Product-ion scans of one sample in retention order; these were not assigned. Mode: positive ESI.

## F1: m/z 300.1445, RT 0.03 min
114.0531 26
168.1463 26
209.2001 16
240.1475 48
242.1504 17
258.0485 16
264.1914 37
273.1626 19
282.1514 100
283.1242 73

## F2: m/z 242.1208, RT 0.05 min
169.2049 6
181.9536 47
183.1772 11
184.0720 6
196.0273 9
197.0222 17
201.0276 30
216.9107 8
223.9044 100
225.1418 24

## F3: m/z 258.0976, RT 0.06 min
98.9362 63
139.0826 17
198.0785 16
212.2528 14
216.2459 24
216.9731 22
223.1397 16
230.2226 11
239.9827 93
241.1517 100

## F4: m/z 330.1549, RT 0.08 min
145.0641 7
185.9874 43
187.1284 9
207.0556 100
258.0037 9
270.1301 6
272.1521 10
284.1677 6
312.1023 9
313.1601 24

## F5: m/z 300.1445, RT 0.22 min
151.1138 5
155.9488 3
164.9620 5
240.1300 8
241.2661 5
266.1437 5
270.1016 4
282.1305 25
282.9813 35
300.1436 100

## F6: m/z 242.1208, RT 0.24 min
106.0201 11
154.0847 15
167.0478 13
182.1455 70
198.1072 16
200.2350 14
206.8543 20
214.2126 14
224.2807 100
225.1874 65

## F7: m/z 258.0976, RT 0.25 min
99.0145 30
146.0083 13
186.1067 11
212.1594 16
216.1902 37
216.9391 16
230.0924 25
239.1512 11
240.0406 100
241.0872 95

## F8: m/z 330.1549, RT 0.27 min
145.0368 13
186.0304 39
186.9612 6
207.0751 100
244.8967 5
253.1082 8
272.1768 6
294.9496 9
302.3374 5
313.2175 26

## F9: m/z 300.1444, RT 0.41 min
144.0131 7
155.0049 9
167.9727 16
226.0229 9
240.1384 9
254.2625 25
258.2291 24
264.1262 9
282.2094 100
283.0463 98

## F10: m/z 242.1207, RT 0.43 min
95.1308 12
113.0405 12
128.1554 21
169.0967 19
172.0757 14
182.0840 55
186.0757 13
200.8161 85
224.2662 100
225.0844 52

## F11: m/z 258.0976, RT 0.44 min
98.9746 42
138.1144 11
183.0713 12
185.9442 32
213.1840 11
215.1149 28
217.0172 63
223.1149 17
240.2569 52
241.0353 100

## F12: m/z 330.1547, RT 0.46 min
145.1214 9
186.0223 49
187.0335 6
207.1914 100
244.8781 10
269.2793 8
272.1730 7
284.2227 12
312.2477 22
313.2114 24

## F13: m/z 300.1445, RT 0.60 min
106.1079 12
109.0831 6
114.1008 7
168.0355 16
236.8765 16
241.2325 15
265.2696 7
281.0679 25
282.2292 87
283.1621 100

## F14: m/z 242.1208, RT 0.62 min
112.0943 27
139.1808 11
140.0934 11
141.8450 11
164.0112 7
181.9151 75
206.2233 18
215.0407 21
224.1669 100
225.1498 78

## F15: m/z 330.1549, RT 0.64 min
145.1267 16
183.0205 8
185.9804 43
188.0639 5
207.1752 100
258.0674 15
268.2639 6
272.2602 15
312.2272 18
313.2792 20

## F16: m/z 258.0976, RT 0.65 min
99.0009 77
129.0728 19
185.0674 22
186.1693 43
216.2280 14
216.9529 30
223.2166 19
240.1093 89
241.1086 100
258.1011 21

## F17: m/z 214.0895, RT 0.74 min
86.0974 22
99.0756 11
126.1472 6
154.1253 8
155.1728 8
156.0824 30
158.1068 6
178.2231 5
197.0909 100
205.0992 11

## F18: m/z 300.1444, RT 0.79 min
113.0926 10
164.9503 17
167.0456 13
241.1601 13
254.2146 12
258.1595 18
265.0877 27
281.1451 9
282.2903 38
283.1900 100

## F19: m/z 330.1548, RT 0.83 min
145.0852 8
186.0049 34
187.0224 8
207.1662 100
258.1776 9
269.7172 5
272.3045 11
284.3478 9
312.3190 14
313.1818 18

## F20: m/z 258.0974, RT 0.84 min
98.9754 53
182.0419 19
186.0964 14
198.1411 14
200.1793 12
216.8985 27
223.2086 40
229.9499 16
240.2080 45
241.1055 100

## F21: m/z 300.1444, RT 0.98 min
168.0552 12
194.1343 19
212.0472 15
243.2393 11
254.0690 12
258.1059 15
264.1557 12
273.2149 11
282.2863 100
283.1664 78

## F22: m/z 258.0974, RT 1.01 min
99.0275 86
156.1288 22
188.8853 36
197.0764 19
215.1181 27
217.1156 19
231.0396 20
235.0908 25
240.0958 97
241.1282 100

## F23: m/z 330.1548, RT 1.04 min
145.0643 13
185.9751 39
186.9702 7
207.1065 100
256.0504 6
258.1824 12
271.3304 7
272.1698 12
312.2543 15
313.1808 17

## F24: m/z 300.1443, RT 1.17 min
218.1149 6
226.1180 20
236.9533 7
241.9878 12
256.1138 7
258.0639 11
264.1299 13
271.9436 7
282.0981 51
283.1201 100

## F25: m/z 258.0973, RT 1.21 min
98.9264 26
158.0562 5
160.0746 12
168.0837 20
198.2535 5
215.1659 4
217.0476 7
222.8132 5
240.2662 24
241.2697 100

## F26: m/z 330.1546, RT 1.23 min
145.1129 11
186.0153 39
207.0717 100
258.1239 8
267.0724 4
272.1423 14
312.1495 14
313.2319 17

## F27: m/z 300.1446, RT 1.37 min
155.1066 6
167.9983 6
196.0834 7
225.0559 8
241.1264 14
242.1093 6
254.1906 7
270.2034 6
282.2057 56
283.0840 100

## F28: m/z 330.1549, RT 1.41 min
145.1159 11
166.0224 7
185.8690 24
187.0424 9
207.0568 100
213.1768 6
272.2087 12
311.3312 12
312.2976 16
313.2197 11

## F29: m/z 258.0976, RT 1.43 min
98.9708 49
137.0064 23
168.0910 12
181.0782 11
198.0170 20
213.2320 22
215.0142 12
217.0420 17
240.1052 100
241.0835 99

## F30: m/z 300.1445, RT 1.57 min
113.9427 15
149.1040 11
168.0732 21
228.0270 13
240.2059 12
241.0328 11
242.0908 21
244.2505 12
282.1675 100
283.1750 96

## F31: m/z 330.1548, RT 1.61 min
124.0750 10
186.0432 35
207.0421 100
213.1074 7
258.1244 10
268.3183 5
272.1915 11
295.2011 9
312.2173 18
313.2400 14

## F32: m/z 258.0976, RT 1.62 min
97.0237 14
99.0586 15
155.0694 9
175.0953 14
181.9920 16
187.1528 7
199.2317 17
216.8637 22
240.0882 53
241.1785 100

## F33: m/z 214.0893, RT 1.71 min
111.1254 14
140.9559 21
142.1476 20
155.8062 10
157.8037 59
168.1067 8
172.1139 41
173.1183 19
178.0567 35
197.1998 100

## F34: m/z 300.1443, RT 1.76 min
109.0958 7
174.1396 8
207.2394 10
218.1700 9
224.2534 8
239.9019 7
254.2548 9
272.8102 7
282.3399 100
283.1731 50

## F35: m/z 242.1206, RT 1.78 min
94.0826 8
152.1367 10
182.1465 48
196.0974 24
198.1443 17
201.0610 23
213.1701 11
224.2227 100
225.2232 40
242.1177 12

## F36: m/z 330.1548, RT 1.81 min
144.9994 7
186.0211 22
207.1197 100
258.1366 5
268.1573 6
268.8901 4
270.2132 8
272.0904 15
312.0254 15
313.1882 10

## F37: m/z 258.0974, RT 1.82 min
98.9346 70
153.0693 16
168.0224 13
198.0997 13
198.9588 9
200.9508 13
212.2190 23
216.8820 22
240.2455 52
241.1088 100

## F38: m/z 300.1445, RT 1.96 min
181.1473 15
212.1917 19
236.1872 11
238.1167 15
239.9435 45
240.9937 14
265.1909 23
269.2717 16
282.0732 81
283.0840 100

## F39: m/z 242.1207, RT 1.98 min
111.1359 10
181.2106 17
182.1886 45
183.0889 11
197.1444 29
200.0233 25
206.2351 12
214.2722 20
224.1846 100
225.1685 30

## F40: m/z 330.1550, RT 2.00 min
145.0668 9
165.0779 4
186.1102 22
207.0634 100
271.1277 8
272.2206 5
313.1385 10

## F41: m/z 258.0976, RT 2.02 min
84.9960 4
98.9992 9
189.9226 6
193.1648 5
198.2285 7
213.1967 4
234.8363 4
240.0759 82
241.1058 100

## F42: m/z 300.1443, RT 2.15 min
112.0276 12
168.0210 15
177.0834 12
180.9925 10
199.9482 15
240.2409 12
256.9539 23
258.7208 31
264.2959 14
283.1757 100

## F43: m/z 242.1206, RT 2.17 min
108.9628 23
127.0951 27
145.1132 22
157.0880 27
182.2126 75
184.1809 35
196.1626 34
198.0847 29
201.0560 43
225.2502 100

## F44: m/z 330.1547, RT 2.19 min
145.0679 9
169.1646 7
185.9149 35
187.1178 7
207.0223 100
270.1721 8
271.1423 7
286.2658 7
312.2141 25
313.1955 27

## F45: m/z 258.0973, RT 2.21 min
98.9801 11
146.9707 12
158.9540 14
185.9011 13
198.0061 14
199.0831 24
212.1365 11
222.0110 16
240.0847 84
241.1370 100

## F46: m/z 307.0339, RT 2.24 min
126.9228 30
180.9823 100
195.1094 11
289.0648 15

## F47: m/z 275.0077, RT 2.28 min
83.0764 16
112.9684 84
163.0360 21
176.8653 21
192.8817 13
228.9739 45
242.9553 30
247.1365 20
257.1209 100
258.0142 26

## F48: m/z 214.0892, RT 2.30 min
110.0819 12
140.1370 13
161.0512 11
168.1941 24
171.2198 25
172.0927 21
179.1832 12
186.1204 58
196.1529 79
197.0811 100

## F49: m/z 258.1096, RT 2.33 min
104.1068 100
124.9998 5
184.0734 9

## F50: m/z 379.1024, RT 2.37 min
103.8524 43
149.9049 43
195.0429 79
217.0794 36
240.8240 51
321.0486 100
330.2281 54
333.8766 42

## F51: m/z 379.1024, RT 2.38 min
195.0580 6
321.0012 100
333.3734 6
347.2150 8
351.2097 4
361.1926 42
370.6795 24

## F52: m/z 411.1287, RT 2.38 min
108.9971 6
127.0153 35
179.0471 6
196.0957 7
197.0570 22
226.1076 12
227.0681 100
295.0840 6
330.8478 5
353.0764 15

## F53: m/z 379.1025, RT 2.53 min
319.1109 6
321.0692 100
361.2666 5
370.7513 14

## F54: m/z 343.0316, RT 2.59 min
181.0772 43
242.9867 37
255.1439 59
260.9744 100
282.1944 45
283.1292 69
311.1290 36
312.9804 43
325.1576 99
326.2937 34

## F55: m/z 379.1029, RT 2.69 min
297.0627 17
319.1362 18
320.9913 100
333.2841 7
335.0515 6
343.2137 8
347.0977 12
349.1241 6
361.1695 17
370.7352 11

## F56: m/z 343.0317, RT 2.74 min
183.1084 32
237.1302 49
255.1853 39
261.0824 100
278.9715 39
283.1121 33
311.1656 31
325.2420 96
326.0862 26
328.8339 43

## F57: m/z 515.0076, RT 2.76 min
104.9921 34
186.9954 100
268.9985 48

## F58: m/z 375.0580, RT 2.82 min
292.9882 100
329.2166 5
357.2825 9

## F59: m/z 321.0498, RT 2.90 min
126.9487 22
159.1074 11
182.0883 20
195.1088 100
233.1210 4
275.1994 5
277.1127 7
285.0010 6
289.2238 6
303.1865 26

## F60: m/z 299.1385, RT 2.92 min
210.9704 14
225.1540 16
239.0248 13
240.1326 13
253.2070 37
257.1608 18
267.1494 26
271.2261 13
281.2347 100
282.1606 20

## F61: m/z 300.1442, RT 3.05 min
168.1673 13
171.0422 8
200.2314 9
240.1193 9
241.0563 9
254.1864 13
255.0886 9
277.1672 7
282.1346 48
283.0226 100

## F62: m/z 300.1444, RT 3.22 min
83.0688 6
118.0876 6
164.9712 8
168.1740 11
208.1940 8
212.1508 6
240.2781 13
241.2104 24
282.2716 65
283.1426 100

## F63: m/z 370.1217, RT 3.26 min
156.0496 7
247.1191 7
294.0082 17
322.0534 100
322.9935 5
338.0457 29
352.0996 14
353.1687 6

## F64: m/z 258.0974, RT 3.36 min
85.0343 34
99.0676 34
121.1066 22
156.1993 21
194.0602 14
197.1095 10
212.1104 13
215.9672 24
217.0357 44
241.2607 100

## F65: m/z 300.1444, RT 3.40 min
86.1097 67
112.1440 7
122.9787 18
168.0593 6
169.1838 6
227.0916 9
239.9999 14
258.1353 8
282.2480 37
283.2366 100

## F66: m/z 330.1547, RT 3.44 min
85.1005 7
182.1434 8
186.0477 14
207.0698 100
258.2214 8
270.3025 18
271.2016 32
295.2187 9
312.3029 20
313.2072 26

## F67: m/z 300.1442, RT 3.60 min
168.0135 25
223.0141 16
226.2242 18
240.2885 10
241.2545 9
254.1898 14
258.2758 14
282.2448 52
283.1657 100
286.0943 8

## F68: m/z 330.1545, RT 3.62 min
85.0813 11
145.1022 5
169.0842 5
185.9205 6
207.1418 29
270.1920 5
271.0936 100
272.1268 5
311.8947 6
313.1046 8

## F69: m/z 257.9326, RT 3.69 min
158.9730 19
168.1000 14
199.1615 14
215.1567 15
223.2225 15
226.2294 44
229.1765 13
239.1036 17
240.2869 67
241.1927 100

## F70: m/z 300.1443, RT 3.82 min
223.0466 7
240.0149 6
259.7397 5
282.0707 31
283.1453 100

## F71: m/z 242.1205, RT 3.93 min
98.1308 9
104.9122 11
130.9300 8
167.1119 15
178.2080 16
181.9886 66
200.8835 9
224.1180 100
224.9676 42
227.0706 13

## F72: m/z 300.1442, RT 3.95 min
168.2091 6
254.3018 6
282.1953 23
283.1935 100

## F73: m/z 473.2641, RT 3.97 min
329.1453 11
330.3038 9
371.1988 19
413.1017 13
417.3095 17
436.3043 10
437.3338 32
441.1895 11
455.3143 100
456.2205 14

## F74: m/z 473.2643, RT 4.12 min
341.2318 15
350.8324 18
371.1356 31
375.1401 14
413.1591 17
415.0819 46
417.2346 31
437.2195 36
455.3420 100
456.3246 42

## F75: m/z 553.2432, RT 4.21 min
179.0675 5
192.1991 6
195.0420 35
197.1896 5
250.1306 6
354.9928 5
369.1821 7
439.1287 65
495.1906 100
507.9065 5

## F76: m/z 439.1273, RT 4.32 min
194.9413 62
282.9942 5
313.0515 100
382.9641 34

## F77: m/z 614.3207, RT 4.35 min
127.0153 10
197.0582 11
227.0683 100
228.7727 7
245.0954 13
371.1950 10
401.2086 94
407.0861 8
527.2166 89
584.4738 7

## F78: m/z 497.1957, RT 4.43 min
181.0261 18
195.0419 62
196.0452 33
197.0463 27
314.1238 21
370.1858 36
371.1884 45
440.1319 60
441.1335 100
497.1971 84

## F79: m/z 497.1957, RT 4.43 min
370.1970 10
371.1881 5
439.1639 22
440.1465 100
441.0833 72

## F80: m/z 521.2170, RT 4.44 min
279.2870 16
329.3218 12
347.2580 53
395.1458 20
463.2453 12
485.2251 27
489.2968 13
502.4432 61
503.3995 100
504.3077 26

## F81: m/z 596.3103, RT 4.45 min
371.3051 6
495.1325 100
495.9350 5
497.3269 6
528.1833 13
537.0563 5
578.1157 10
579.3009 7

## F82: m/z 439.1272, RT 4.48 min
194.9793 94
283.0515 7
313.0814 100
382.9817 41

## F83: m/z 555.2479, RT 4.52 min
456.9567 4
495.1498 30
496.1453 100
497.0870 86

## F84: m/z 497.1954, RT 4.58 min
195.0418 60
196.0452 32
197.0464 25
314.1236 18
315.1255 18
370.1858 30
371.1884 44
440.1320 53
441.1336 100
497.1970 83

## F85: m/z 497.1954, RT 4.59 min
194.9382 5
370.0933 9
371.0992 6
439.0784 20
440.0700 100
441.0235 92

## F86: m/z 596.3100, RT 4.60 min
283.3004 6
327.1444 5
371.3092 10
495.1613 100
503.1731 4
509.1669 10
533.2242 5
577.5366 5
578.3914 6
579.2288 11

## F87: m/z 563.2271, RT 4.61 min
104.1070 5
195.0415 23
313.1204 10
369.1827 20
439.1277 61
495.1906 100
503.2748 10
504.2739 5

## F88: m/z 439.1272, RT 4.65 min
194.9718 100
313.0529 30
383.0081 33
421.2299 5

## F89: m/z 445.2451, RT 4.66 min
285.0490 14
341.0774 12
344.3662 8
385.1858 11
387.2863 9
409.1472 22
427.2919 100
428.4428 29
429.1535 77
436.8520 9

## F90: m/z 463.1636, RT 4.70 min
253.0289 5
274.9950 30
351.0227 15
407.0909 100
445.3235 4

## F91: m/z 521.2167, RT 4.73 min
329.3901 18
347.2810 52
378.6678 12
391.2545 13
395.1263 85
485.3635 51
489.2951 25
502.4114 57
503.3348 100
504.2601 21

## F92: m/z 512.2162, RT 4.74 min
94.0477 5
104.1068 51
133.0847 7
164.9296 72
184.0733 100
249.2556 5
378.6836 6
417.2584 5
431.7880 33
494.3230 17

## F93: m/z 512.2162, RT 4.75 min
184.0013 13
452.1246 4
455.1393 8
456.1623 10
492.5190 6
493.4973 5
494.3512 58
495.2828 100
503.4608 5

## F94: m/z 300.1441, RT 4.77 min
106.0328 16
212.0804 10
225.0099 13
236.2900 12
240.0083 16
241.0615 16
242.1244 12
258.1557 22
282.0855 73
283.0758 100

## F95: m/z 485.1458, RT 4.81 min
302.2490 10
365.1883 11
386.9378 10
411.3503 8
425.0719 19
449.3560 11
466.5435 49
467.3637 100
468.3499 44
476.8969 45

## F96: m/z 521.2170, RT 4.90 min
279.2934 31
329.3108 14
347.2362 78
385.0650 12
395.0909 29
460.9802 11
463.2258 19
502.6734 64
503.4507 100
504.4185 19

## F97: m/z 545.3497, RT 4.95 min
383.3049 24
423.3190 36
447.0796 25
485.0864 58
487.3512 24
509.1416 31
513.3913 31
517.2899 27
527.3076 100
528.3036 39

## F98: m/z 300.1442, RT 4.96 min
162.1296 10
174.1373 6
191.1635 6
193.1208 8
199.0781 10
240.2690 11
241.9977 8
244.0648 17
250.0865 10
283.1419 100

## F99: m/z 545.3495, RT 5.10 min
357.3952 13
415.2305 17
425.1451 15
485.1543 64
487.2960 13
509.0267 21
510.3086 15
513.3787 22
527.3114 100
528.2759 15

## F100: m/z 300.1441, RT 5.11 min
90.0503 8
168.0496 17
176.1381 11
224.2009 8
240.1572 24
244.1107 92
254.1613 8
265.0084 16
282.2218 100
283.2618 84

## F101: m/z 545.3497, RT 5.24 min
325.2118 16
387.1265 31
399.2391 17
419.2452 29
477.3624 17
485.0966 36
510.2156 34
513.2859 30
527.0859 100
536.2231 32

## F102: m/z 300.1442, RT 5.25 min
102.1133 12
128.9988 8
240.0114 12
254.1799 10
264.2168 10
282.2119 54
283.1256 93
283.9909 12
291.9963 10
300.1445 100

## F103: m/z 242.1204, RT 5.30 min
154.0995 10
164.0182 6
166.0844 7
172.1464 8
196.1315 24
199.1013 10
200.1718 12
206.0255 16
224.2262 100
225.1737 10

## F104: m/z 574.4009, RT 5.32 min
384.3213 19
476.0166 11
498.4617 11
511.3742 11
514.2399 21
539.4349 12
542.4088 16
555.5791 20
556.3730 71
557.3221 100

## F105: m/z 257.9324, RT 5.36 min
186.1677 15
187.1609 13
189.0361 15
198.1038 14
199.1309 13
213.1614 18
223.1686 20
239.2241 31
240.2398 100
241.1837 73

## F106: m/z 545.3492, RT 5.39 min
245.0222 15
277.1009 12
371.2820 22
419.1522 21
485.0637 36
487.3285 28
488.9419 15
526.2722 43
527.2700 100
536.7625 28

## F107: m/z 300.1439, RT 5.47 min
82.9775 18
142.0816 15
203.1531 12
204.2431 13
219.0184 14
239.9300 53
264.2038 20
272.2034 32
282.1169 86
283.1093 100

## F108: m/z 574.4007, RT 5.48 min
104.1068 46
184.0732 100
213.9862 8
237.0479 6
342.1414 6
345.9240 6
462.4269 6
485.2044 10
533.0665 9
556.3107 9

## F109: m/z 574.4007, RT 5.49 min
184.0869 33
476.1852 14
485.2505 17
489.2914 14
530.4954 15
538.4828 14
539.4169 27
555.3983 28
556.3646 100
557.3068 72

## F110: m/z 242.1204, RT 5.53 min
128.0493 14
182.1406 58
183.2122 12
197.8896 11
199.9702 21
207.1615 19
209.9987 14
215.1569 13
224.0740 100
225.1326 43

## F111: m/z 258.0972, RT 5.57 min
147.0202 18
181.1551 16
184.0980 22
211.1159 15
213.1902 30
216.0997 16
217.0414 16
231.1180 14
240.1202 56
241.1388 100

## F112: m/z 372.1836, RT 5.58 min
186.0578 1
312.8347 1
313.2371 1
329.8387 3
330.8466 3
347.8493 2
372.1833 100

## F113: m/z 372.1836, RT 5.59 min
242.2625 27
269.3251 20
313.3076 100
316.1189 28
329.9288 56
337.2415 23
354.2412 44
355.2339 98
356.1506 40
356.9520 28

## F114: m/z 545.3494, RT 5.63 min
415.2215 15
447.0165 22
451.3987 15
484.4652 14
485.2099 12
486.6691 11
509.3777 19
526.4326 15
527.3564 100
528.3935 20

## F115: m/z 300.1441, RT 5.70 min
88.0409 6
109.1145 5
140.0660 5
168.2080 12
240.0421 14
258.2851 21
264.2344 10
271.0957 7
282.1126 57
283.1543 100

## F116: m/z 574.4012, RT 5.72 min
375.1898 19
485.2176 15
487.3084 17
488.3064 17
511.4014 15
542.3001 16
555.3669 25
556.3011 100
557.2670 56
565.5394 19

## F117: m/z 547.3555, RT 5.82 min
411.1671 17
448.9772 33
475.4075 17
487.1950 34
488.2847 12
512.3311 10
529.3392 90
530.2834 100
538.4114 66
539.0527 19

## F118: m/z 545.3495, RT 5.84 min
446.4720 22
484.2058 38
485.1073 39
487.3772 16
509.3518 18
526.1224 33
526.7255 21
527.3872 100
528.4282 21
536.8879 25

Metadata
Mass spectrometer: LTQ Velos ETD
Sample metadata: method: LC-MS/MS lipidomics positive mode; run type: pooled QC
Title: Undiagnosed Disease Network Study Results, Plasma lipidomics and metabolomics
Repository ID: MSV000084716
